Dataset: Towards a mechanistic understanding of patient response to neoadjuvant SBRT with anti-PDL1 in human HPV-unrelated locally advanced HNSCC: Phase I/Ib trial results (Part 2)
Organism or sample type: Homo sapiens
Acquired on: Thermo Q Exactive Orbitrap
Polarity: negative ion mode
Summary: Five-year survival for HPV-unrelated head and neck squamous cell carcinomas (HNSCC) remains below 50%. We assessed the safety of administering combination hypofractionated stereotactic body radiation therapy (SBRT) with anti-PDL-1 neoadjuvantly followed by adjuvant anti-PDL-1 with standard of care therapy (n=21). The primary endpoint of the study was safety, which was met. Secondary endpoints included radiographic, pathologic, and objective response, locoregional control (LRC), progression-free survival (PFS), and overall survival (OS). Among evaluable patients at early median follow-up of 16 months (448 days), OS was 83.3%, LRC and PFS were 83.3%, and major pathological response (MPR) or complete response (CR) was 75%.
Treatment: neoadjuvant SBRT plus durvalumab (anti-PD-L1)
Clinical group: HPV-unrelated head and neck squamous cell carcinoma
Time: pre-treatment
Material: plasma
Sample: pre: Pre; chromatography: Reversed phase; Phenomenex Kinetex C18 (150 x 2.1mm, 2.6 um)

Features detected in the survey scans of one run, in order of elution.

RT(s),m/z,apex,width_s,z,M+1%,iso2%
247,187.062,3.9e4,15,-,-,-
247,113.988,3.1e4,11,-,-,-
247,104.952,2.9e4,13,-,-,-
247,184.949,2.8e4,10,-,-,-
247,174.886,2.5e4,14,-,-,-
247,117.044,2.4e4,28,-,-,-
247,180.972,2.1e4,8,-,-,-
247,214.073,1.7e4,17,-,-,-
247,158.035,1.6e4,17,-,-,-
247,119.043,1.5e4,22,-,-,-
247,180.925,1.5e4,11,-,-,-
247,188.057,1.5e4,11,-,-,-
247,188.887,1.5e4,28,-,-,-
247,129.018,1.4e4,3,-,-,-
247,92.013,1.4e4,8,-,-,-
247,76.957,1.4e4,21,-,-,-
247,128.979,1.4e4,9,-,-,-
247,139.061,1.4e4,11,-,-,-
247,184.889,1.3e4,22,-,-,-
247,118.950,1.3e4,20,-,-,-
247,200.057,1.2e4,14,-,-,-
247,155.035,1.1e4,11,-,-,-
247,222.936,1.1e4,8,-,-,-
247,142.948,1.1e4,10,-,-,-
247,220.083,9.7e3,5,-,-,-
247,210.925,9.7e3,3,-,-,-
247,149.071,8.8e3,7,-,-,-
247,188.082,8.7e3,3,-,-,-
247,232.965,2.4e4,8,-,-,-
247,178.902,2.4e4,11,-,-,-
247,157.011,1.4e4,13,-,-,-
247,248.978,1.0e4,7,-,-,-
247,158.949,9.8e3,2,-,-,-
247,119.035,8.5e3,9,-,-,-
247,117.002,1.4e4,24,-,-,-
247,189.888,9.8e3,10,-,-,-
247,215.093,9.6e3,3,-,-,-
248,206.897,3.7e4,11,-,-,-
248,240.945,2.8e4,14,-,-,-
248,128.003,1.7e4,12,-,-,-
